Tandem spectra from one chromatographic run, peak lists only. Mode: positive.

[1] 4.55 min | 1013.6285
353.2065 [100%]
354.2133 [20%]
355.2190 [7%]
371.2173 [23%]
372.2184 [5%]
525.2986 [4%]
680.4147 [7%]
680.9152 [5%]
681.4156 [5%]
681.9251 [5%]
686.4382 [4%]

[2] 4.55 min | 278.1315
102.9400 [26%]
105.0733 [28%]
107.0844 [45%]
115.0585 [27%]
119.0743 [57%]
128.9631 [26%]
130.0617 [28%]
134.0928 [100%]
134.1112 [26%]
135.1165 [79%]
152.1451 [64%]
177.1385 [78%]
192.0967 [26%]
234.9384 [33%]

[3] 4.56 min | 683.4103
165.0489 [15%]
177.1231 [15%]
197.1419 [14%]
265.0383 [14%]
285.0561 [17%]
323.0077 [15%]
331.2231 [15%]
353.2095 [100%]
355.0784 [26%]
371.2194 [19%]
400.3826 [15%]
565.1157 [16%]
578.5330 [14%]
603.9937 [14%]

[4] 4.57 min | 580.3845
101.9970 [9%]
201.8168 [10%]
250.1775 [100%]
251.0861 [10%]
251.1232 [49%]
251.1788 [19%]
252.1777 [12%]
272.0705 [11%]
287.0549 [9%]
289.0682 [9%]
353.2075 [15%]
354.0582 [10%]
549.3206 [9%]
577.2555 [12%]

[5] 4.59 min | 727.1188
172.1285 [7%]
186.7959 [7%]
252.8745 [7%]
255.2666 [7%]
370.0661 [7%]
372.1098 [8%]
374.7714 [7%]
375.0597 [100%]
376.0665 [45%]
377.0600 [30%]
378.0687 [27%]
382.0487 [9%]
382.0779 [8%]
722.8796 [8%]

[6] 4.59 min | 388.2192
121.0660 [41%]
129.0680 [82%]
131.0469 [75%]
145.0643 [100%]
174.0532 [53%]
197.0645 [46%]
200.0816 [49%]
201.0824 [43%]
203.0913 [42%]
207.0856 [44%]
237.0864 [55%]
270.1109 [41%]
286.1037 [47%]
388.2246 [97%]

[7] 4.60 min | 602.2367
135.1151 [6%]
158.1383 [6%]
163.2093 [7%]
247.1720 [10%]
250.1777 [100%]
251.0263 [6%]
251.1235 [19%]
251.1780 [18%]
339.1628 [6%]
375.0522 [14%]
377.0691 [6%]
471.3909 [8%]
510.4966 [7%]
543.1246 [6%]

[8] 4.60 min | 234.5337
64.0522 [44%]
128.0651 [54%]
134.0391 [45%]
138.0343 [45%]
141.0177 [46%]
154.0008 [50%]
160.9894 [44%]
166.9943 [100%]
172.9860 [52%]
185.0265 [64%]
186.0133 [46%]
208.9276 [70%]
212.9660 [50%]
214.0625 [50%]

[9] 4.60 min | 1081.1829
375.0598 [100%]
376.0607 [13%]
377.0561 [38%]
378.0661 [9%]

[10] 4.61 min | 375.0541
145.0140 [79%]
164.9377 [95%]
173.0278 [67%]
175.1445 [96%]
185.9995 [75%]
204.0168 [84%]
212.1388 [72%]
225.0383 [91%]
235.0146 [70%]
252.0741 [81%]
310.0091 [89%]
327.9665 [100%]
333.0105 [70%]
335.1350 [98%]

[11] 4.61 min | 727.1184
107.9677 [5%]
248.0956 [5%]
250.1719 [5%]
256.8110 [6%]
305.9085 [5%]
353.0849 [6%]
375.0584 [100%]
376.0651 [19%]
377.0544 [20%]
378.0547 [6%]
470.0474 [5%]
474.1602 [6%]
537.8351 [5%]
538.0106 [5%]

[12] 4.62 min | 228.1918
95.0852 [49%]
118.0603 [16%]
120.0436 [30%]
121.9105 [13%]
130.0376 [21%]
142.0581 [21%]
145.9743 [16%]
146.0617 [14%]
168.0659 [14%]
172.0109 [15%]
174.0532 [100%]
188.0110 [15%]
188.0691 [46%]
190.0250 [15%]

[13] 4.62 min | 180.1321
98.9545 [19%]
106.0303 [16%]
107.0843 [24%]
108.0421 [21%]
120.0451 [94%]
121.0396 [15%]
121.0571 [19%]
133.0247 [28%]
133.1624 [21%]
136.0791 [23%]
137.0439 [100%]
154.9803 [21%]
170.9943 [23%]
178.1523 [33%]

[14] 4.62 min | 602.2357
87.9382 [5%]
123.9053 [5%]
135.8610 [5%]
171.0802 [5%]
177.9265 [5%]
185.2375 [5%]
250.1769 [100%]
251.1239 [24%]
251.1785 [23%]
266.1410 [7%]
375.0634 [16%]
377.0487 [6%]
382.1278 [5%]
392.0665 [5%]

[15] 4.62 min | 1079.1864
375.0603 [100%]
376.0617 [15%]
377.0555 [31%]
378.0469 [6%]

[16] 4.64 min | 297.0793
159.0393 [15%]
182.0802 [7%]
184.0515 [10%]
210.0769 [9%]
211.0661 [13%]
231.0672 [9%]
236.0566 [7%]
239.0599 [12%]
259.0675 [17%]
264.0495 [66%]
265.0524 [11%]
277.0721 [6%]
279.0737 [100%]
280.0742 [16%]

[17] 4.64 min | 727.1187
375.0587 [100%]
376.0624 [23%]
376.1144 [4%]
377.0536 [26%]
378.0612 [7%]
381.0489 [4%]

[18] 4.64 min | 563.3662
110.1020 [2%]
111.0795 [3%]
214.1349 [3%]
277.0766 [3%]
301.0782 [3%]
353.0584 [3%]
357.1956 [3%]
365.0704 [2%]
372.2435 [3%]
385.4731 [3%]
395.0117 [3%]
413.0298 [3%]
532.2914 [3%]
563.3743 [100%]

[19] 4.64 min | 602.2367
247.1839 [4%]
250.1763 [100%]
251.1246 [8%]
251.1813 [13%]
253.1912 [5%]
319.1163 [4%]
375.0563 [13%]
377.0543 [6%]

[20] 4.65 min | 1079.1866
375.0598 [100%]
376.0642 [22%]
377.0565 [23%]
378.0617 [6%]

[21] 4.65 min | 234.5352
106.0712 [56%]
119.0789 [56%]
129.0172 [62%]
140.0147 [70%]
149.0248 [60%]
153.9882 [58%]
161.9604 [69%]
164.9913 [71%]
172.9963 [60%]
178.9820 [66%]
184.9991 [70%]
185.9967 [67%]
209.8113 [73%]
214.0213 [100%]

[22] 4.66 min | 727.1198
373.0468 [6%]
375.0606 [100%]
376.0616 [32%]
377.0587 [43%]
378.0579 [7%]
381.0539 [5%]
382.0582 [8%]
393.0654 [5%]

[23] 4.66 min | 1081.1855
375.0592 [100%]
376.0610 [21%]
377.0583 [29%]
378.0610 [5%]

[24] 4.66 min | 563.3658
155.0756 [97%]
211.0212 [69%]
227.9378 [74%]
303.1680 [74%]
371.2422 [72%]
410.0220 [71%]
413.0462 [77%]
448.3015 [68%]
497.1205 [71%]
505.3509 [68%]
510.1588 [100%]
553.4752 [77%]
554.8199 [69%]
559.4803 [75%]

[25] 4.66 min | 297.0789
158.9226 [11%]
159.0347 [12%]
200.1377 [13%]
208.8209 [14%]
209.0655 [13%]
210.0775 [14%]
216.0431 [12%]
239.0736 [19%]
241.1413 [12%]
256.0684 [14%]
259.0677 [25%]
264.0504 [37%]
279.0713 [100%]
280.0739 [18%]

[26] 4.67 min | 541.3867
117.0913 [100%]
175.1181 [45%]
175.1366 [49%]
185.1124 [54%]
245.2945 [46%]
311.1140 [45%]
339.0194 [51%]
349.0014 [53%]
356.9175 [49%]
396.1125 [57%]
400.1992 [62%]
432.4883 [56%]
442.9905 [47%]
493.1389 [45%]

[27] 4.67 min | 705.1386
127.0085 [16%]
137.0630 [17%]
147.0778 [17%]
165.0545 [29%]
215.0126 [35%]
266.1410 [17%]
287.0513 [19%]
288.9259 [19%]
350.9712 [20%]
353.0818 [100%]
355.0850 [17%]
451.0195 [16%]
506.0133 [18%]
589.0259 [16%]

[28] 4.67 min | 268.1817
116.9734 [87%]
119.0920 [65%]
123.9562 [74%]
142.0215 [74%]
145.0859 [66%]
155.0788 [65%]
157.8405 [60%]
158.0981 [64%]
195.0736 [60%]
197.1111 [100%]
198.1323 [98%]
210.1259 [72%]
213.1052 [78%]
214.0360 [87%]

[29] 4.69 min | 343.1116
95.0808 [9%]
135.0364 [6%]
153.0151 [15%]
181.0126 [11%]
199.0276 [8%]
240.2310 [29%]
283.0616 [13%]
284.0706 [11%]
285.0751 [22%]
298.0407 [9%]
312.9672 [6%]
313.0693 [100%]
314.0699 [13%]
328.0972 [12%]

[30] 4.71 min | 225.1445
111.0755 [13%]
137.0958 [20%]
139.0346 [13%]
149.0928 [21%]
152.0803 [17%]
165.1265 [12%]
168.0746 [16%]
170.0977 [15%]
171.1040 [13%]
177.0886 [27%]
195.1008 [45%]
207.1350 [15%]
210.1238 [29%]
225.1465 [100%]

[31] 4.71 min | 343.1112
133.0592 [9%]
153.0173 [15%]
154.0601 [8%]
181.0145 [22%]
240.2304 [21%]
241.2320 [11%]
242.8321 [7%]
243.0645 [7%]
283.0494 [8%]
285.0692 [22%]
313.0708 [100%]
314.0695 [9%]
315.0772 [9%]
328.0959 [13%]

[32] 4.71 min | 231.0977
115.0529 [24%]
141.0691 [46%]
142.0757 [33%]
152.0621 [21%]
153.0703 [48%]
154.0772 [50%]
155.0833 [17%]
158.0724 [20%]
169.0623 [34%]
170.0728 [59%]
171.0785 [17%]
181.0750 [10%]
185.0956 [100%]
186.1004 [14%]

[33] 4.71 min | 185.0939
72.9686 [35%]
97.9888 [39%]
110.9756 [35%]
115.0488 [41%]
129.0739 [33%]
131.9366 [36%]
141.0670 [88%]
152.0597 [59%]
153.0701 [100%]
158.0712 [78%]
169.0631 [63%]
170.0729 [83%]
170.1185 [45%]
185.0969 [58%]

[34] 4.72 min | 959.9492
266.1576 [47%]
276.0643 [39%]
287.0579 [41%]
289.0988 [38%]
305.0913 [51%]
341.0936 [39%]
348.3625 [47%]
377.1758 [38%]
382.9808 [50%]
438.9118 [50%]
500.1487 [47%]
517.1571 [100%]
574.8434 [39%]
592.9072 [62%]

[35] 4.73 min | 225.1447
79.0319 [19%]
97.0629 [21%]
107.0451 [19%]
121.1015 [25%]
140.0418 [19%]
149.0598 [37%]
149.0942 [38%]
153.0520 [37%]
156.9715 [18%]
168.0771 [37%]
177.0890 [35%]
195.1010 [85%]
210.1255 [88%]
225.1476 [100%]

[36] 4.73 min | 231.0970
115.0530 [28%]
128.0623 [22%]
129.0663 [20%]
141.0716 [43%]
142.0760 [17%]
152.0610 [55%]
153.0696 [82%]
154.0781 [40%]
155.0844 [18%]
169.0642 [46%]
170.0723 [100%]
171.0756 [20%]
185.0954 [76%]
186.0973 [22%]

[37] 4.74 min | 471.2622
135.1173 [32%]
185.0939 [30%]
186.0918 [33%]
223.0333 [34%]
239.1180 [36%]
241.0605 [28%]
243.0987 [28%]
247.1303 [51%]
248.1381 [32%]
250.1776 [100%]
288.0436 [34%]
288.1788 [31%]
310.9666 [32%]
311.2053 [32%]

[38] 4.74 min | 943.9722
158.0681 [43%]
185.0965 [100%]
247.1313 [44%]
275.0672 [70%]
276.0574 [83%]
311.1105 [43%]
475.0144 [54%]
503.1609 [42%]
640.2299 [42%]
663.1036 [53%]
665.1040 [45%]
697.0625 [50%]
706.1097 [44%]
773.2130 [42%]

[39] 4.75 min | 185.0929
71.9165 [23%]
106.9792 [22%]
114.0486 [24%]
115.0518 [100%]
141.0679 [74%]
142.0836 [46%]
143.0433 [21%]
152.0593 [42%]
153.0653 [68%]
154.0757 [27%]
158.0721 [33%]
159.0856 [23%]
170.0699 [67%]
185.0951 [25%]

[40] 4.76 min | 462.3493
102.0956 [42%]
117.0611 [35%]
132.0736 [32%]
212.1271 [39%]
219.1690 [100%]
220.1673 [36%]
232.1034 [38%]
259.0229 [40%]
266.1824 [62%]
306.2252 [47%]
346.0440 [53%]
362.2615 [92%]
363.2737 [48%]
422.0096 [37%]

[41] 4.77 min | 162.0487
111.9813 [31%]
116.0503 [100%]
117.0503 [36%]
117.1429 [14%]
126.0346 [31%]
126.1642 [36%]
134.0596 [27%]
135.9978 [25%]
143.0433 [23%]
144.0402 [84%]
144.0663 [27%]
145.8492 [31%]
146.0849 [32%]
162.0504 [55%]

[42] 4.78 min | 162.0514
85.8969 [43%]
100.0404 [23%]
101.0363 [37%]
116.0491 [100%]
117.0675 [37%]
134.0481 [31%]
137.8680 [8%]
144.0400 [38%]
162.0507 [61%]

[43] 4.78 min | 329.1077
49.9545 [16%]
50.9711 [14%]
75.9794 [15%]
180.9123 [20%]
192.0744 [16%]
200.8788 [15%]
208.0732 [16%]
220.0469 [15%]
236.0717 [16%]
268.1007 [50%]
281.0799 [17%]
284.0895 [100%]
285.0983 [18%]
286.1110 [16%]

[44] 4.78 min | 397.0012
66.8913 [11%]
101.9507 [12%]
125.0150 [100%]
126.0195 [22%]
127.0120 [48%]
140.0571 [15%]
157.1085 [11%]
158.9759 [13%]
161.0422 [13%]
174.1028 [13%]
283.1125 [13%]
326.8641 [11%]
327.2349 [11%]
331.2075 [11%]

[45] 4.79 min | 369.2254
52.0267 [6%]
69.0540 [6%]
117.0652 [6%]
149.0272 [7%]
150.0934 [6%]
152.0607 [25%]
153.0622 [11%]
153.1569 [6%]
160.1115 [7%]
165.0684 [19%]
166.0745 [11%]
167.0842 [100%]
168.0905 [19%]
268.1024 [6%]

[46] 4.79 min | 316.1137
95.1234 [40%]
105.0446 [39%]
105.0719 [58%]
114.0082 [39%]
116.9448 [37%]
120.0757 [37%]
145.0450 [36%]
156.0177 [42%]
214.0446 [41%]
216.0439 [44%]
218.1893 [100%]
219.1888 [38%]
244.2138 [36%]
261.0544 [41%]

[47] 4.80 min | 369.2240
89.0109 [11%]
126.1128 [10%]
151.0509 [10%]
152.0624 [15%]
153.0621 [19%]
165.0696 [33%]
165.9797 [9%]
167.0850 [100%]
168.0853 [9%]
202.9776 [10%]
248.9019 [10%]
278.1447 [9%]
349.2394 [9%]
369.2238 [10%]

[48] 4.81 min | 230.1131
106.9175 [37%]
116.0499 [50%]
116.9320 [40%]
120.0434 [100%]
128.9720 [54%]
142.0700 [51%]
145.0499 [40%]
156.0476 [67%]
162.0459 [87%]
171.0999 [87%]
174.0532 [88%]
188.0685 [66%]
193.9771 [54%]
200.0699 [64%]

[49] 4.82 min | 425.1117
46.0485 [14%]
94.9585 [14%]
107.0843 [13%]
156.9765 [12%]
204.9248 [13%]
222.9085 [14%]
252.1090 [14%]
283.1429 [13%]
324.2250 [13%]
341.0194 [14%]
351.0447 [14%]
395.0723 [100%]
396.0696 [21%]
411.1151 [14%]

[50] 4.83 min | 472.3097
117.0698 [28%]
136.9513 [37%]
147.1165 [25%]
153.8476 [55%]
154.1242 [33%]
189.0112 [30%]
281.1737 [27%]
309.0778 [29%]
335.9846 [26%]
345.2487 [25%]
388.1198 [32%]
415.0390 [31%]
436.2907 [81%]
437.3018 [100%]

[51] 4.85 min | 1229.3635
395.0718 [10%]
410.0956 [10%]
411.0984 [4%]
425.1202 [100%]
426.1230 [26%]

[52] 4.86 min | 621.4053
176.1285 [58%]
271.1553 [54%]
286.2124 [58%]
386.0419 [60%]
392.1134 [80%]
394.0792 [61%]
395.0855 [58%]
401.0493 [76%]
401.0789 [100%]
407.0773 [59%]
414.6823 [58%]
417.0934 [59%]
418.0614 [61%]
426.1266 [79%]

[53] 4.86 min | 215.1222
116.9320 [46%]
128.0583 [47%]
134.9415 [45%]
144.0808 [49%]
154.9928 [54%]
158.0907 [49%]
161.0222 [33%]
170.0820 [46%]
171.1069 [100%]
185.1103 [48%]
193.0109 [44%]

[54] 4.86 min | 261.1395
60.0282 [73%]
130.0140 [84%]
143.0577 [73%]
163.0211 [69%]
170.9579 [87%]
170.9998 [100%]
198.0148 [98%]
204.0169 [77%]
204.0368 [89%]
204.9761 [66%]
208.9994 [73%]
217.0840 [66%]
218.0411 [68%]
256.0048 [76%]

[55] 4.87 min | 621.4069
135.0109 [79%]
195.0514 [79%]
236.9991 [80%]
304.9972 [87%]
374.8097 [86%]
378.0573 [100%]
395.0810 [98%]
396.0707 [84%]
401.0807 [86%]
458.2683 [79%]
481.7491 [84%]
485.0399 [82%]
523.4844 [79%]
594.9099 [82%]

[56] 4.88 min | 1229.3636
395.0789 [21%]
396.0690 [8%]
401.0160 [7%]
410.0916 [24%]
412.1003 [7%]
413.1111 [7%]
425.1180 [100%]
425.7778 [7%]
426.1231 [26%]
427.1612 [7%]
428.1349 [6%]
697.3627 [7%]
746.0787 [9%]
874.8994 [10%]

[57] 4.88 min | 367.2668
91.0550 [24%]
115.9633 [28%]
121.0725 [24%]
150.9678 [24%]
165.0809 [28%]
170.1562 [54%]
182.1542 [25%]
184.1680 [100%]
185.1671 [24%]
188.9155 [23%]
196.1108 [75%]
197.1127 [23%]
285.0182 [25%]
286.8862 [24%]

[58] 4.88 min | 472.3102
124.1070 [30%]
129.0721 [31%]
130.0685 [35%]
141.0720 [33%]
163.0389 [30%]
190.1320 [29%]
196.1147 [27%]
268.2025 [29%]
296.8661 [28%]
436.2982 [100%]
437.3004 [58%]
437.3417 [29%]
454.3100 [65%]
472.3071 [28%]

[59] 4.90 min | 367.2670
91.0530 [28%]
110.0958 [26%]
143.0958 [28%]
146.0634 [34%]
153.0660 [24%]
158.8098 [29%]
170.1555 [48%]
184.1705 [100%]
196.1135 [48%]
197.1151 [32%]
224.1376 [23%]
249.1534 [25%]
296.1841 [26%]
341.2184 [25%]

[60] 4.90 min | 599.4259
67.0983 [33%]
117.0757 [46%]
117.0936 [100%]
155.9881 [31%]
175.1346 [43%]
229.0511 [40%]
247.1279 [39%]
260.9134 [39%]
301.1477 [33%]
329.1717 [32%]
370.2536 [36%]
408.8660 [46%]
446.1551 [35%]
463.1558 [38%]

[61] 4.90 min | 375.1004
150.9986 [14%]
151.0583 [12%]
165.0247 [11%]
169.0114 [25%]
197.0071 [36%]
215.7547 [11%]
302.0268 [12%]
317.0625 [20%]
327.0470 [26%]
330.0428 [22%]
342.0710 [10%]
345.0616 [100%]
346.0634 [29%]
360.0885 [12%]

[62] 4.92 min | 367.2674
91.0541 [23%]
92.0601 [18%]
110.0970 [19%]
111.0986 [17%]
140.0409 [21%]
143.0863 [15%]
155.0226 [18%]
170.1541 [29%]
184.1693 [100%]
185.1753 [32%]
185.9101 [21%]
196.1110 [50%]
222.1253 [22%]
295.9103 [20%]

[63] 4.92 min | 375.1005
62.9167 [26%]
145.0573 [27%]
151.0021 [35%]
169.0201 [43%]
197.0088 [35%]
261.7275 [24%]
270.0749 [25%]
317.0609 [68%]
327.0476 [50%]
330.0329 [40%]
345.0589 [100%]
346.0501 [31%]
347.0554 [23%]
360.0914 [23%]

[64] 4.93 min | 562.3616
115.9163 [70%]
147.0755 [58%]
149.0154 [68%]
173.0830 [72%]
219.0976 [59%]
266.1802 [59%]
276.1204 [58%]
287.0381 [58%]
304.9175 [58%]
312.9109 [68%]
362.2718 [100%]
363.9652 [64%]
417.6669 [63%]
430.0294 [62%]

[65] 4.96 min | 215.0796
102.9248 [38%]
117.0741 [43%]
120.9367 [43%]
121.1601 [45%]
123.0915 [51%]
147.0078 [43%]
159.0782 [39%]
168.0623 [61%]
170.0898 [79%]
170.1106 [41%]
183.0947 [100%]
184.0933 [58%]
185.0995 [45%]
190.0004 [40%]

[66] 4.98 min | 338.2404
116.0620 [46%]
123.0243 [31%]
133.0936 [29%]
149.0352 [100%]
150.0570 [36%]
152.8469 [31%]
154.1588 [32%]
168.9987 [37%]
208.0135 [31%]
208.1076 [59%]
208.1284 [39%]
210.1317 [33%]
211.1919 [37%]
320.2395 [34%]

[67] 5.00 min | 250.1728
102.0493 [31%]
106.0693 [69%]
107.0679 [38%]
115.9655 [62%]
121.0813 [37%]
149.0201 [32%]
162.0366 [49%]
162.0847 [39%]
163.1279 [35%]
164.1412 [43%]
167.0071 [32%]
177.1496 [42%]
190.1568 [32%]
248.2380 [100%]

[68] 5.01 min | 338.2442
105.0671 [41%]
107.0781 [38%]
132.0760 [38%]
133.0866 [50%]
144.9660 [37%]
147.0826 [34%]
149.0423 [88%]
166.0701 [72%]
193.0910 [38%]
208.1218 [64%]
229.0179 [36%]
278.1878 [52%]
306.2149 [37%]
320.2380 [100%]

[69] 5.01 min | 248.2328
106.0639 [45%]
109.0624 [19%]
130.9302 [20%]
145.0643 [20%]
146.0941 [26%]
147.9819 [19%]
149.0128 [21%]
163.1354 [26%]
169.0271 [23%]
176.1416 [24%]
177.1442 [38%]
185.9235 [24%]
205.1812 [20%]
248.2366 [100%]

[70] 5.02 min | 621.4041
238.0543 [22%]
282.1456 [21%]
287.0041 [24%]
299.8295 [22%]
316.1263 [26%]
321.9816 [24%]
391.2388 [24%]
400.1833 [31%]
479.8504 [22%]
480.9803 [22%]
497.9330 [22%]
618.1732 [29%]
619.3954 [49%]
621.4074 [100%]

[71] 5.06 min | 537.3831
107.0102 [81%]
143.0172 [78%]
211.9331 [81%]
250.0338 [74%]
289.1596 [83%]
296.1498 [69%]
309.1723 [78%]
313.1220 [100%]
333.0869 [69%]
336.1927 [80%]
361.1227 [85%]
371.1541 [80%]
421.1764 [78%]
422.1941 [81%]

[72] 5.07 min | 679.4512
173.0750 [85%]
319.0812 [83%]
324.1426 [83%]
324.8238 [79%]
379.0992 [77%]
443.1750 [100%]
468.8057 [81%]
468.8358 [87%]
529.7466 [87%]
550.9778 [85%]
561.9692 [79%]
587.3416 [89%]
643.0031 [85%]
677.8383 [96%]

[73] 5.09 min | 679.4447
252.0455 [72%]
252.9848 [100%]
272.1489 [67%]
279.0348 [72%]
353.8480 [68%]
413.9161 [78%]
497.0048 [85%]
505.3326 [83%]
507.8682 [90%]
519.7562 [80%]
537.2711 [73%]
562.8606 [70%]
608.6144 [77%]
647.9122 [70%]

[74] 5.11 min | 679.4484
277.8558 [84%]
340.8835 [92%]
389.2495 [84%]
407.2335 [90%]
408.1860 [86%]
417.1742 [100%]
449.0516 [88%]
473.1852 [96%]
487.3304 [94%]
574.3510 [88%]
580.9621 [90%]
631.2263 [80%]
676.5634 [94%]
677.3608 [82%]

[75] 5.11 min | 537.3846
108.0917 [38%]
174.0634 [38%]
175.9857 [33%]
193.0549 [32%]
219.9820 [30%]
237.0295 [33%]
279.0614 [27%]
322.0600 [35%]
325.2828 [49%]
338.2281 [45%]
384.7623 [38%]
443.1201 [33%]
448.8070 [30%]
537.3887 [100%]

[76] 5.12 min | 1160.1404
133.9744 [20%]
166.0950 [21%]
239.0348 [22%]
239.1577 [100%]
239.1917 [20%]
241.1659 [27%]
407.9247 [19%]
536.7552 [20%]
709.7421 [20%]
768.8160 [19%]
803.7746 [24%]
849.9579 [26%]
944.0056 [52%]
945.0146 [19%]

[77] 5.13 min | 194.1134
92.1135 [16%]
106.0631 [37%]
115.0371 [17%]
120.0802 [19%]
123.9607 [17%]
126.9635 [15%]
134.0584 [65%]
135.0638 [18%]
135.9306 [15%]
143.8133 [19%]
150.0551 [36%]
151.0094 [15%]
151.0612 [100%]
166.0882 [57%]

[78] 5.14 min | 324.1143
47.0644 [47%]
65.9068 [43%]
96.9590 [48%]
116.9320 [56%]
131.0737 [45%]
142.0382 [51%]
159.0406 [64%]
175.1208 [58%]
181.0835 [51%]
182.9314 [51%]
184.0125 [47%]
199.1011 [72%]
214.1195 [53%]
242.1143 [100%]

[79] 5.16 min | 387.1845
124.1137 [36%]
132.1584 [31%]
147.1200 [35%]
175.0118 [100%]
189.0414 [34%]
214.9778 [53%]
220.8836 [40%]
231.0762 [65%]
245.9092 [38%]
251.0988 [31%]
253.8883 [29%]
260.1649 [35%]
318.8858 [40%]
327.1778 [37%]

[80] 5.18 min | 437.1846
121.1011 [44%]
128.1035 [50%]
134.0968 [48%]
157.0814 [46%]
202.1152 [51%]
206.0105 [51%]
228.1546 [52%]
251.1219 [52%]
262.2141 [47%]
273.2737 [60%]
284.1892 [50%]
303.1275 [100%]
362.8613 [48%]
381.2302 [48%]

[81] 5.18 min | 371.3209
133.0639 [50%]
143.0936 [50%]
149.8890 [53%]
162.9247 [37%]
211.2056 [43%]
217.0374 [44%]
224.1467 [37%]
256.1739 [45%]
268.2624 [100%]
283.1902 [50%]
302.1643 [47%]
327.1385 [41%]
340.2121 [62%]
369.2699 [42%]

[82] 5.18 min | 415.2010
102.0916 [27%]
103.0572 [28%]
115.0565 [30%]
119.0855 [100%]
135.0790 [63%]
163.1509 [36%]
197.8946 [36%]
220.2660 [37%]
220.9844 [38%]
240.8821 [28%]
252.1377 [34%]
283.8571 [44%]
342.2600 [31%]
371.8720 [29%]

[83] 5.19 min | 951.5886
233.1148 [19%]
299.7438 [21%]
304.1327 [21%]
391.0785 [22%]
433.7482 [20%]
436.7962 [17%]
437.1976 [100%]
437.6994 [19%]
438.1988 [52%]
462.8779 [18%]
514.9632 [17%]
538.3746 [23%]
727.0387 [20%]
746.0471 [20%]

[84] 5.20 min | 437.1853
108.9919 [39%]
161.0981 [41%]
164.0674 [43%]
189.9045 [39%]
250.8498 [42%]
251.0975 [39%]
254.9392 [44%]
255.9349 [39%]
303.1172 [100%]
304.1155 [44%]
310.7950 [38%]
332.8668 [43%]
356.8615 [42%]
422.9881 [40%]

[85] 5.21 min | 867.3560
169.1205 [5%]
225.0594 [4%]
391.3027 [4%]
444.9831 [5%]
453.1659 [100%]
454.1720 [18%]
455.1649 [17%]
664.6890 [5%]

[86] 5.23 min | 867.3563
138.9476 [4%]
324.0850 [4%]
403.7106 [5%]
408.8820 [4%]
453.1662 [100%]
453.2259 [5%]
454.1677 [41%]
455.1595 [24%]
456.1872 [5%]

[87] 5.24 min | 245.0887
49.9630 [53%]
101.9514 [58%]
106.0712 [50%]
107.0855 [100%]
109.0270 [61%]
110.9673 [42%]
124.0360 [59%]
133.0476 [51%]
135.0794 [86%]
136.9884 [50%]
146.9981 [41%]
167.0095 [48%]
171.0228 [44%]
176.0385 [43%]

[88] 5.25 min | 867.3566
227.8355 [9%]
304.8509 [8%]
352.0531 [8%]
375.1253 [8%]
453.1647 [100%]
453.2411 [7%]
454.0890 [9%]
454.1708 [37%]
455.1638 [17%]
456.1671 [7%]
503.3926 [8%]
568.1333 [7%]
588.8323 [7%]
753.8124 [8%]

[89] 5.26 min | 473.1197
239.0593 [26%]
285.1063 [34%]
294.0863 [27%]
295.0755 [42%]
296.0815 [35%]
319.1874 [27%]
328.1537 [26%]
395.1088 [36%]
404.0620 [35%]
429.0663 [69%]
430.0649 [35%]
431.0812 [100%]
432.0760 [40%]
433.0723 [61%]

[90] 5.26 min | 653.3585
130.0933 [26%]
301.2094 [26%]
354.3836 [23%]
375.7231 [30%]
420.1675 [22%]
437.1940 [100%]
438.1895 [49%]
439.2090 [21%]
443.5098 [27%]
498.1058 [19%]
538.3702 [22%]
539.3633 [20%]
607.8732 [21%]
619.2668 [22%]

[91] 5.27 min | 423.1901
197.1474 [93%]
202.0995 [82%]
216.0617 [59%]
246.2182 [56%]
295.2018 [61%]
306.3125 [91%]
310.1985 [78%]
321.2214 [100%]
334.1156 [96%]
355.1937 [70%]
359.1585 [74%]
365.1583 [65%]
379.7892 [94%]
404.3030 [63%]

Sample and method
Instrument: maXis
Sample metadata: extract: methanol; dose: 10 µM; run type: standard
Title: NIH Pharmacologically Active Library
MassIVE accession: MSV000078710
